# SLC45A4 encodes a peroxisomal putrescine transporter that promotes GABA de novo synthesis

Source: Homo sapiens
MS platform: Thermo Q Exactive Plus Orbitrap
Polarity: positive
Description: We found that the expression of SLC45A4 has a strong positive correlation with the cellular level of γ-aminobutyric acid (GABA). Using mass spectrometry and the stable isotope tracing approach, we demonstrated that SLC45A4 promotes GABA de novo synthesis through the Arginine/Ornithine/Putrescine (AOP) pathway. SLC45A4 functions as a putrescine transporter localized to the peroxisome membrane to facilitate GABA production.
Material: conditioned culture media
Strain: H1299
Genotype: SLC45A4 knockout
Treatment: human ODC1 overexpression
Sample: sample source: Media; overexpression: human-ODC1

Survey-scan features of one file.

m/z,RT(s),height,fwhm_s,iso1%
133.086,1069,1.9e5,617,-
257.179,1069,1.1e5,397,-
264.254,1069,1.0e5,29,-
233.100,1069,6.1e4,104,-
350.327,1069,5.7e4,20,-
276.196,1069,5.4e4,99,-
301.141,1069,5.4e4,14,-
255.207,1069,5.1e4,15,-
216.160,1069,4.8e4,8,-
179.128,1069,4.8e4,32,-
158.081,1069,4.7e4,6,-
402.212,1069,4.5e4,8,-
365.136,1070,1.9e5,87,-
211.097,1070,8.3e4,12,-
370.244,1070,7.1e4,169,-
150.092,1070,5.5e4,48,-
123.117,1070,4.8e4,5,-
253.191,1070,4.6e4,4,-
84.056,1070,4.5e4,18,-
460.312,1070,1.3e5,209,-
247.227,1070,8.4e4,37,-
392.265,1070,7.3e4,75,-
278.212,1070,6.2e4,126,-
214.180,1070,5.6e4,38,-
284.295,1070,5.4e4,8,-
241.148,1070,5.1e4,4,-
250.179,1070,5.0e4,27,-
444.380,1070,4.7e4,5,-
196.155,1070,4.6e4,63,-
318.264,1070,6.7e4,206,-
388.212,1070,5.5e4,33,-
399.178,1070,5.4e4,113,-
143.082,1070,4.7e4,13,-
228.150,1071,7.6e4,32,-
180.102,1071,1.1e5,253,-
239.164,1071,5.6e4,21,-
394.353,1071,4.9e4,11,-
109.102,1071,4.7e4,56,-
123.081,1072,9.7e4,156,-
240.131,1073,9.2e4,32,-
327.202,1073,4.5e4,4,-
128.107,1073,4.4e4,6,-
337.105,1073,2.1e5,101,-
196.133,1073,5.9e4,71,-
197.128,1073,5.0e4,68,-
115.076,1074,8.4e4,167,-
230.248,1074,1.5e5,22,-
449.338,1074,4.9e4,5,-
366.140,1074,4.6e4,11,-
392.288,1074,9.8e4,12,-
214.144,1074,9.3e4,173,-
429.369,1074,5.5e4,5,-
481.317,1074,5.2e4,14,-
210.185,1074,4.5e4,196,-
153.103,1075,4.6e4,6,-
433.284,1075,4.9e4,6,-
210.930,1075,4.8e4,11,-
191.128,1075,4.6e4,4,-
182.118,1076,1.7e5,526,-
237.144,1076,1.0e5,442,-
194.139,1076,4.9e4,26,-
235.181,1076,4.4e4,11,-
233.079,1076,1.0e5,46,-
413.266,1076,1.0e5,9,-
416.374,1076,1.0e5,11,-
302.269,1076,6.9e4,51,-
414.270,1076,6.9e4,59,-
151.087,1076,6.8e4,151,-
240.885,1076,6.4e4,65,-
384.326,1076,5.6e4,9,-
201.160,1076,4.4e4,5,-
222.149,1076,6.7e4,55,-
130.123,1076,4.6e4,6,-
274.274,1077,1.1e5,29,-
241.148,1077,4.4e4,2,-
244.227,1077,7.0e4,155,-
182.154,1077,4.8e4,3,-
227.176,1078,6.5e4,155,-
442.301,1078,5.7e4,6,-
198.149,1078,1.2e5,169,-
261.110,1079,2.4e5,65,-
441.298,1079,1.9e5,8,-
195.186,1079,5.4e4,17,-
464.374,1079,5.2e4,5,-
107.967,1080,4.9e4,56,-
159.113,1080,4.5e4,26,-
488.395,1080,2.5e5,8,32
477.369,1080,8.0e4,8,-
493.350,1080,4.8e4,5,-
186.149,1081,5.0e4,182,-
203.934,1081,6.0e4,56,-
108.081,1081,5.2e4,17,-
327.201,1081,4.5e4,4,-
110.061,1082,7.6e4,892,-
304.300,1082,5.4e4,12,-
552.197,1082,4.7e4,5,-
156.139,1083,1.8e5,281,-
284.331,1083,5.8e4,14,-
112.113,1083,4.8e4,24,-
154.123,1083,7.5e4,167,-
425.363,1083,5.1e4,6,-
123.092,1083,4.6e4,33,-
162.092,1085,5.2e4,39,-
180.139,1086,5.2e4,96,-
447.347,1086,2.1e5,9,33
469.329,1086,6.6e4,8,-
244.264,1087,1.7e5,18,-
139.095,1087,4.7e4,44,-
174.149,1088,6.8e4,266,-
163.983,1089,5.5e4,52,-
172.170,1090,4.9e4,213,-
219.175,1092,6.4e4,28,-
214.253,1094,5.5e4,18,-
299.110,1094,1.3e5,96,-
200.201,1095,8.0e4,40,-
368.426,1096,9.4e4,19,-
269.979,1096,4.8e4,41,-
611.185,1096,4.5e4,7,-
647.460,1098,5.0e4,4,-
610.185,1098,8.5e4,10,-
202.180,1100,2.1e5,175,-
721.507,1100,1.9e5,11,-
664.457,1100,7.2e4,11,-
663.454,1103,1.5e5,11,-
722.511,1103,9.5e4,12,-
685.204,1104,1.0e5,12,-
684.204,1106,1.6e5,10,-
686.202,1106,7.2e4,12,-
158.191,1107,6.6e4,40,-
624.237,1111,5.4e4,11,-
390.046,1111,5.3e4,184,-
649.466,1114,6.8e4,14,-
761.221,1115,6.0e4,13,-
257.190,1116,5.5e4,94,-
628.375,1117,8.6e4,13,50
758.222,1117,2.1e5,13,74
407.284,1119,4.5e4,53,-
326.196,1120,5.1e4,150,-
698.256,1122,1.9e5,16,-
699.256,1124,1.2e5,16,-
700.254,1124,8.9e4,14,48
182.191,1126,1.1e5,65,-
216.099,1126,5.7e4,145,-
406.280,1128,1.9e5,116,-
832.241,1131,1.2e5,22,84
266.079,1131,5.2e4,137,-
237.160,1133,7.9e4,87,-
834.240,1133,8.6e4,18,53
266.175,1133,4.8e4,183,-
279.074,1137,1.4e5,169,-
199.073,1138,1.2e5,164,-
357.096,1138,5.9e4,162,-
289.293,1138,5.2e4,143,-
144.175,1141,8.9e4,132,-
773.275,1141,7.8e4,26,76
381.118,1141,4.4e4,99,-
243.064,1142,9.4e4,121,-
115.095,1142,6.0e4,310,-
468.140,1142,4.5e4,96,-
247.154,1142,4.5e4,191,-
141.066,1144,4.8e4,205,-
308.185,1144,4.4e4,33,-
772.274,1145,1.0e5,26,-
284.295,1146,7.7e4,119,-
470.155,1146,5.0e4,119,-
415.278,1146,4.8e4,10,-
217.084,1146,6.1e4,152,-
256.264,1147,1.2e5,122,-
195.114,1147,1.1e5,182,-
161.046,1147,6.4e4,155,-
222.063,1147,5.2e4,187,-
396.128,1148,5.2e4,140,-
103.087,1149,1.1e5,166,-
238.180,1149,8.4e4,190,-
490.121,1149,4.5e4,107,-
368.064,1149,5.8e4,164,-
294.207,1150,1.4e5,183,-
84.056,1150,6.9e4,170,-
386.075,1151,5.7e4,163,-
344.207,1152,5.4e4,151,-
186.186,1153,6.4e4,183,-
302.090,1153,6.3e4,133,-
126.092,1154,4.6e4,98,-
210.041,1155,1.1e5,168,-
267.196,1155,5.1e4,188,-
241.095,1157,8.6e4,160,-
179.057,1157,5.0e4,154,-
200.057,1158,5.5e4,154,-
250.180,1159,4.4e4,145,-
158.191,1159,5.9e4,128,-
173.079,1164,1.6e5,142,-
204.102,1164,5.0e4,190,-
160.062,1164,2.1e5,152,-
325.213,1166,5.6e4,154,-
253.191,1167,4.6e4,173,-
386.095,1167,6.8e4,146,-
368.265,1168,4.4e4,110,-
226.056,1169,8.3e4,163,-
158.056,1173,5.4e4,122,-
138.030,1178,1.2e5,145,-
198.062,1181,5.9e4,95,-
217.107,1183,8.7e4,4,-
550.629,1186,1.3e5,44,-
178.073,1187,4.7e4,182,-
113.035,1190,4.9e4,152,-
551.633,1191,5.3e4,40,-
291.253,1193,4.8e4,194,-
269.090,1193,4.7e4,121,-
250.058,1194,9.0e4,136,-
309.218,1197,5.2e4,119,-
178.134,1198,2.2e5,37,-
254.029,1199,4.6e4,199,-
129.077,1200,6.7e4,85,-
232.066,1201,5.0e4,131,-
113.054,1206,4.4e4,81,-
116.144,1208,2.1e5,52,-
183.161,1219,4.9e4,42,-
143.118,1230,1.0e5,139,-
102.067,1232,2.3e5,61,-
180.139,1236,5.4e4,115,-
158.154,1246,2.1e5,110,-
269.979,1248,4.4e4,140,-
368.255,1266,4.4e4,105,-
180.982,1269,5.8e4,49,-
214.984,1272,1.6e5,63,-
252.171,1274,9.1e4,28,-
93.022,1275,4.8e4,21,-
119.126,1286,5.5e4,41,-
721.507,1291,6.5e4,48,45
297.202,1295,5.2e4,30,-
255.120,1297,1.9e5,27,-
254.136,1297,1.5e5,25,-
177.143,1297,4.7e4,37,-
322.198,1297,4.6e4,35,-
253.176,1300,1.6e5,40,-
180.109,1300,1.6e5,20,-
227.187,1300,1.5e5,32,-
236.126,1300,1.3e5,40,-
421.281,1300,4.8e4,63,-
457.304,1300,4.8e4,77,-
153.090,1300,2.5e5,24,-
155.087,1301,8.4e4,22,-
